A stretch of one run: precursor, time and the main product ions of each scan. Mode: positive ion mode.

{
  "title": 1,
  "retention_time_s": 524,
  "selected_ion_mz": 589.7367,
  "msms": {"87.0506": 0.34, "117.0967": 1.00, "133.0922": 0.39, "175.1359": 0.41, "233.1763": 0.27, "313.2009": 0.44, "331.2117": 0.57, "371.2400": 0.27, "389.2531": 0.75, "390.2553": 0.34, "393.2120": 0.47, "411.2481": 0.26, "447.2978": 0.63, "451.2523": 0.33, "505.3346": 0.52, "563.3770": 0.41, "567.3418": 0.39, "587.5558": 0.54}
}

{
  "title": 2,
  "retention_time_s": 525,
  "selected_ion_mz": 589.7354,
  "msms": {"117.0960": 1.00, "133.0899": 0.56, "157.1268": 0.32, "175.1357": 0.84, "313.2022": 0.41, "331.2126": 0.39, "371.2447": 0.33, "389.2517": 0.85, "393.2117": 0.75, "411.2516": 0.40, "440.2694": 0.41, "447.2941": 0.97, "469.2914": 0.37, "505.3386": 0.65, "563.3802": 0.69, "567.3369": 0.66, "586.3832": 0.46, "587.5554": 0.50}
}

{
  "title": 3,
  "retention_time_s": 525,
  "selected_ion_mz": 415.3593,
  "msms": {"95.0907": 0.02, "123.0844": 0.03, "151.0798": 1.00, "152.0824": 0.12, "165.0950": 0.02, "177.0984": 0.06, "191.1109": 0.22, "192.1150": 0.03, "205.1255": 0.04, "291.1566": 0.02, "413.2897": 0.02, "413.3299": 0.02}
}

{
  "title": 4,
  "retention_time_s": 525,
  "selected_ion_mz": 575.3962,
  "msms": {"87.0495": 0.35, "117.0948": 0.74, "133.0917": 0.54, "175.1376": 0.32, "233.1774": 0.36, "313.2026": 0.30, "331.2096": 0.57, "349.1855": 0.40, "389.2502": 1.00, "390.2569": 0.25, "407.2261": 0.39, "429.2897": 0.23, "447.2950": 0.80, "465.2683": 0.35, "505.3330": 0.61, "506.3391": 0.23, "523.3036": 0.27, "563.3735": 0.33}
}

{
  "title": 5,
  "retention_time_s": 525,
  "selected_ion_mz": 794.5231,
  "msms": {"103.0445": 0.03, "115.0793": 0.02, "117.0956": 0.09, "157.1093": 0.03, "157.1264": 0.04, "175.1373": 0.07, "186.1279": 0.06, "233.1777": 0.04, "389.2521": 0.03, "405.2095": 0.04, "447.2928": 0.05, "463.2536": 0.03, "505.3391": 0.03, "521.2960": 0.03, "579.3383": 0.03, "695.4191": 0.03, "753.4604": 0.04, "794.5205": 1.00}
}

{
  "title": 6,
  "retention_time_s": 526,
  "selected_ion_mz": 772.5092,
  "msms": {"99.0860": 0.02, "117.0959": 0.07, "157.1086": 0.03, "157.1261": 0.02, "175.1369": 0.06, "186.1279": 0.04, "233.1798": 0.04, "389.2513": 0.03, "419.2272": 0.03, "447.2936": 0.05, "477.2684": 0.03, "505.3344": 0.03, "535.3074": 0.03, "593.3524": 0.03, "651.3960": 0.04, "709.4344": 0.04, "767.4784": 0.04, "772.5067": 1.00}
}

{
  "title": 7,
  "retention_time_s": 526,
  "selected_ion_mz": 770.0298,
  "msms": {"99.0855": 0.40, "115.0799": 0.27, "117.0959": 1.00, "157.1261": 0.48, "175.1377": 0.96, "186.1272": 0.42, "205.1116": 0.25, "215.1487": 0.30, "233.1781": 0.60, "389.2548": 0.52, "419.2264": 0.31, "447.2939": 0.54, "505.3354": 0.27, "535.3104": 0.32, "593.3523": 0.33, "651.3969": 0.32, "709.4330": 0.38, "767.4761": 0.47}
}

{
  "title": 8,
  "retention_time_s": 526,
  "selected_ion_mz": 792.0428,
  "msms": {"99.0852": 0.44, "103.0437": 0.29, "117.0965": 0.90, "157.1088": 0.29, "157.1255": 0.36, "175.1376": 1.00, "186.1291": 0.30, "233.1781": 0.55, "389.2493": 0.45, "447.2943": 0.34, "505.3387": 0.29, "563.3810": 0.27, "579.3337": 0.29, "695.4185": 0.29, "753.4664": 0.35, "788.0215": 0.27, "788.5338": 0.66, "789.0378": 0.30}
}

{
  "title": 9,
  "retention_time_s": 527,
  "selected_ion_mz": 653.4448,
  "msms": {"87.0495": 0.28, "89.0648": 0.39, "99.0864": 0.39, "115.0809": 0.41, "117.0956": 1.00, "133.0907": 0.82, "157.1290": 0.26, "175.1369": 0.78, "177.1160": 0.36, "233.1782": 0.41, "349.1843": 0.26, "389.2529": 0.35, "477.2966": 0.23, "505.3390": 0.26, "595.3982": 0.28, "650.0935": 0.24, "650.4023": 0.23, "651.4199": 0.35}
}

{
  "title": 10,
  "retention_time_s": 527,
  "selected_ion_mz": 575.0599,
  "msms": {"87.0502": 0.40, "99.0869": 0.32, "117.0955": 0.81, "157.1277": 0.30, "175.1387": 0.46, "177.1169": 0.30, "255.1604": 0.36, "313.2019": 0.61, "349.1856": 0.41, "389.2528": 1.00, "407.2255": 0.42, "447.2943": 0.93, "476.2991": 0.27, "505.3382": 0.40, "534.3412": 0.29, "563.3781": 0.47, "573.3852": 0.27, "573.4306": 0.40}
}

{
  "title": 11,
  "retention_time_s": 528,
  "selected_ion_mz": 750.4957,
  "msms": {"103.0440": 0.03, "117.0959": 0.08, "157.1269": 0.03, "175.1369": 0.06, "186.1293": 0.03, "233.1769": 0.03, "389.2534": 0.05, "433.2442": 0.03, "447.2923": 0.04, "549.3226": 0.03, "607.3660": 0.03, "665.4067": 0.03, "723.4478": 0.04, "747.4862": 0.10, "747.8179": 0.10, "748.1534": 0.07, "748.4894": 0.03, "750.4949": 1.00}
}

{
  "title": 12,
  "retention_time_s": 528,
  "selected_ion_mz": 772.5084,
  "msms": {"87.0497": 0.03, "99.0858": 0.03, "115.0806": 0.03, "117.0956": 0.08, "157.1094": 0.03, "175.1369": 0.07, "186.1285": 0.05, "233.1781": 0.03, "389.2530": 0.06, "419.2263": 0.02, "447.2934": 0.05, "477.2683": 0.03, "505.3338": 0.03, "535.3099": 0.03, "593.3489": 0.03, "709.4326": 0.04, "767.4792": 0.04, "772.5070": 1.00}
}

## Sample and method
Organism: Mus musculus
Acquired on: impact
Study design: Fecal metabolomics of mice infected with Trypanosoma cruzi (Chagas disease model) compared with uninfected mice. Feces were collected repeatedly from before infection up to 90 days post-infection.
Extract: 50% methanol
Method: LC-MS C18 positive ESI, maXis Impact
Material: feces
Treatment: uninfected control
Time: day 28 post-infection
Latitude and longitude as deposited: 32.84 N, 117.26 W
Infection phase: post
Health: healthy
